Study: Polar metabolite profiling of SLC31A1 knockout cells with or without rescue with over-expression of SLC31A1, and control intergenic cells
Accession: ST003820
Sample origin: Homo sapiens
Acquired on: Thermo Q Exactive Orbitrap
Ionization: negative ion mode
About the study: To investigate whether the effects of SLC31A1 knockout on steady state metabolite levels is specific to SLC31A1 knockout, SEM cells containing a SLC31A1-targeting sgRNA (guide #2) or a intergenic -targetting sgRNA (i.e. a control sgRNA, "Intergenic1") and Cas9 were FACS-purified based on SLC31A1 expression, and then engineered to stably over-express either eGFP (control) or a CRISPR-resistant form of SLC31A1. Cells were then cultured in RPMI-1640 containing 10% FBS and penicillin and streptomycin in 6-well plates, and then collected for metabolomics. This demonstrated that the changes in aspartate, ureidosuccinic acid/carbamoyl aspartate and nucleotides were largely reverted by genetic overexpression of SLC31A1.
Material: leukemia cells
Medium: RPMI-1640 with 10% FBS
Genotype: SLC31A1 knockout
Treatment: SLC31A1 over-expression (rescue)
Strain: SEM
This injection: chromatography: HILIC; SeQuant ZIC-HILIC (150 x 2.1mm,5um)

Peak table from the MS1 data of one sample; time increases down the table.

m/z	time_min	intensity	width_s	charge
94.983	10.23	5.8e5	14	-
429.059	10.23	5.4e5	11	1
268.030	10.23	4.8e5	15	-
117.929	10.23	4.6e5	53	-
355.921	10.23	3.5e5	15	-
200.986	10.23	3.5e5	29	-
277.959	10.26	1.1e6	16	-
154.015	10.26	8.1e5	50	-
277.956	10.26	5.9e5	11	-
346.008	10.26	4.4e5	13	-
168.984	10.26	3.2e5	45	-
280.943	10.28	9.8e5	18	1
175.025	10.28	6.8e5	16	-
197.978	10.28	5.1e5	14	-
232.940	10.28	4.3e5	10	-
220.046	10.28	4.1e5	12	-
186.953	10.28	4.1e5	14	-
250.007	10.28	3.5e5	9	-
260.934	10.28	3.4e5	13	-
232.946	10.28	3.3e5	13	-
281.935	10.30	3.3e5	17	-
323.029	10.31	1.1e6	11	-
628.058	10.31	1.1e6	13	1
320.080	10.31	8.1e5	8	1
755.076	10.31	6.0e5	13	1
184.955	10.31	4.7e5	13	-
172.025	10.31	4.2e5	27	-
222.062	10.31	4.1e5	14	-
113.024	10.31	3.5e5	46	-
302.057	10.31	3.3e5	6	-
710.049	10.31	3.2e5	13	-
302.534	10.33	1.8e6	14	2
303.053	10.33	1.6e6	8	-
251.004	10.34	1.2e6	11	-
246.955	10.34	9.0e5	12	-
328.981	10.34	7.7e5	11	-
103.040	10.34	4.8e5	11	-
613.141	10.36	8.9e5	14	1
346.047	10.36	6.5e5	10	-
202.072	10.36	6.4e5	22	-
73.030	10.36	5.3e5	14	-
460.901	10.36	5.1e5	24	-
319.048	10.36	3.6e5	10	-
111.020	10.36	3.5e5	46	-
248.041	10.38	3.2e5	12	-
101.024	10.39	3.9e6	14	-
347.043	10.39	2.4e6	12	1
365.054	10.39	1.8e6	10	1
272.883	10.42	2.3e6	26	1
95.980	10.42	2.0e6	18	-
390.982	10.42	1.2e6	10	-
154.947	10.42	7.3e5	48	-
295.885	10.42	7.3e5	22	-
297.883	10.42	5.8e5	20	-
364.057	10.42	4.2e5	10	-
258.039	10.42	3.3e5	10	-
447.959	10.46	6.3e5	8	1
465.970	10.46	4.7e5	8	1
209.030	10.47	4.1e6	16	1
76.970	10.47	2.9e6	14	-
390.037	10.47	2.5e6	10	-
383.047	10.47	2.1e6	11	1
401.058	10.47	1.9e6	11	1
165.040	10.47	1.5e6	26	-
96.977	10.47	1.3e6	18	-
372.971	10.47	9.9e5	11	1
458.903	10.47	9.8e5	24	1
294.994	10.47	9.2e5	16	-
127.004	10.47	8.0e5	11	-
419.069	10.47	5.6e5	12	1
157.014	10.47	5.5e5	14	-
218.031	10.47	5.3e5	45	-
116.035	10.47	5.1e5	30	-
273.943	10.47	4.9e5	11	-
130.999	10.47	4.0e5	24	-
487.021	10.47	3.6e5	10	1
96.985	10.47	3.4e5	45	-
408.047	10.49	3.2e6	8	-
290.945	10.49	3.1e6	14	1
293.052	10.49	5.6e5	12	-
229.944	10.49	4.6e5	10	-
428.058	10.49	4.5e5	8	-
85.030	10.50	1.5e6	21	-
173.009	10.50	1.3e6	16	-
463.954	10.50	6.3e5	14	-
245.030	10.50	6.2e5	11	-
217.016	10.50	5.7e5	11	-
152.981	10.50	5.4e5	18	-
308.956	10.50	4.6e5	14	-
272.935	10.50	3.3e5	15	-
127.999	10.50	3.2e5	40	-
427.054	10.52	3.7e6	11	-
363.038	10.52	1.4e6	13	1
426.058	10.52	1.0e6	8	-
381.049	10.52	7.1e5	13	1
362.042	10.52	5.1e5	9	-
251.041	10.54	1.4e6	16	1
111.009	10.55	4.0e6	22	1
99.009	10.55	2.7e6	22	-
189.021	10.55	7.5e5	14	-
83.014	10.55	6.9e5	21	-
440.998	10.55	4.3e5	12	1
345.027	10.55	4.3e5	11	-
262.950	10.55	3.4e5	12	-
424.042	10.57	3.7e6	12	-
233.011	10.58	9.9e5	13	1
357.104	10.58	6.8e5	11	-
399.042	10.58	6.1e5	9	1
249.025	10.58	3.9e5	16	-
378.037	10.58	3.9e5	16	-
170.939	10.58	3.8e5	21	-
142.999	10.58	3.3e5	21	-
415.037	10.60	2.7e6	10	1
228.997	10.60	1.6e6	13	-
310.989	10.60	1.4e6	11	1
245.939	10.60	1.2e6	13	-
127.004	10.60	1.1e6	13	-
96.977	10.60	1.1e6	6	-
437.019	10.60	9.9e5	9	1
266.999	10.60	8.4e5	11	-
242.945	10.60	7.8e5	13	-
136.892	10.60	7.3e5	50	-
361.022	10.60	6.3e5	14	1
304.946	10.60	5.2e5	12	-
76.012	10.60	5.1e5	11	-
246.938	10.60	4.6e5	10	-
479.949	10.60	4.4e5	12	-
438.983	10.60	3.7e5	7	-
309.992	10.60	3.4e5	12	-
110.025	10.60	3.4e5	45	-
231.028	10.60	3.3e5	9	-
456.993	10.62	3.3e5	10	-
379.033	10.63	2.0e6	16	-
118.999	10.63	7.2e5	13	-
602.988	10.63	6.6e5	14	1
459.002	10.63	5.3e5	11	1
394.987	10.63	3.3e5	11	-
200.950	10.66	1.4e6	19	-
140.012	10.66	6.3e5	13	-
453.994	10.68	2.8e6	11	1
156.960	10.68	7.3e5	11	-
302.052	10.68	5.2e5	18	-
388.966	10.68	4.6e5	16	-
197.977	10.68	3.4e5	6	-
447.092	10.70	4.0e5	8	-
133.014	10.71	1.6e6	5	-
229.012	10.71	8.5e5	11	-
154.981	10.71	5.2e5	14	-
205.035	10.71	4.9e5	14	-
232.925	10.71	4.8e5	4	-
480.983	10.73	5.8e5	18	-
641.945	10.74	7.5e5	7	-
194.997	10.74	6.3e5	11	-
449.939	10.74	5.2e5	6	1
433.944	10.74	3.8e5	5	-
224.024	10.74	3.4e5	7	-
376.021	10.76	2.8e6	10	-
394.031	10.76	1.6e6	12	-
369.031	10.76	4.0e5	6	-
502.952	10.76	3.3e5	13	-
142.944	10.76	2.6e6	27	-
423.984	10.76	1.3e6	6	1
100.934	10.76	7.9e5	45	-
167.002	10.76	4.8e5	11	-
398.131	10.76	4.3e5	17	1
572.977	10.76	4.0e5	16	1
143.944	10.76	3.3e5	30	-
419.928	10.79	1.1e6	19	-
203.000	10.79	7.1e5	21	-
316.937	10.79	6.7e5	10	-
88.988	10.79	6.4e5	10	-
274.935	10.79	4.6e5	12	-
175.025	10.79	3.5e5	13	-
176.936	10.82	3.4e5	10	-
333.060	10.84	2.6e6	11	-
259.022	10.84	1.1e6	11	1
198.986	10.84	9.0e5	18	-
88.988	10.84	6.2e5	6	-
133.008	10.84	4.9e5	6	-
169.008	10.84	4.8e5	113	-
194.946	10.84	4.5e5	10	-
131.016	10.84	4.1e5	13	-
282.967	10.84	4.0e5	12	-
196.895	10.87	2.6e6	16	-
396.972	10.87	2.2e6	18	-
78.959	10.87	1.4e6	27	-
355.016	10.87	1.4e6	14	-
174.947	10.87	5.9e5	16	-
116.007	10.87	5.3e5	14	-
90.752	10.87	5.3e5	11	-
564.964	10.87	5.1e5	10	1
221.030	10.87	4.4e5	8	-
218.035	10.87	4.0e5	14	-
193.035	10.87	3.8e5	40	-
430.959	10.87	3.7e5	8	-
304.036	10.87	3.5e5	11	-
351.027	10.87	3.5e5	15	-
309.916	10.87	3.4e5	3	-
247.027	10.89	3.9e6	11	1
268.916	10.89	1.3e6	10	1
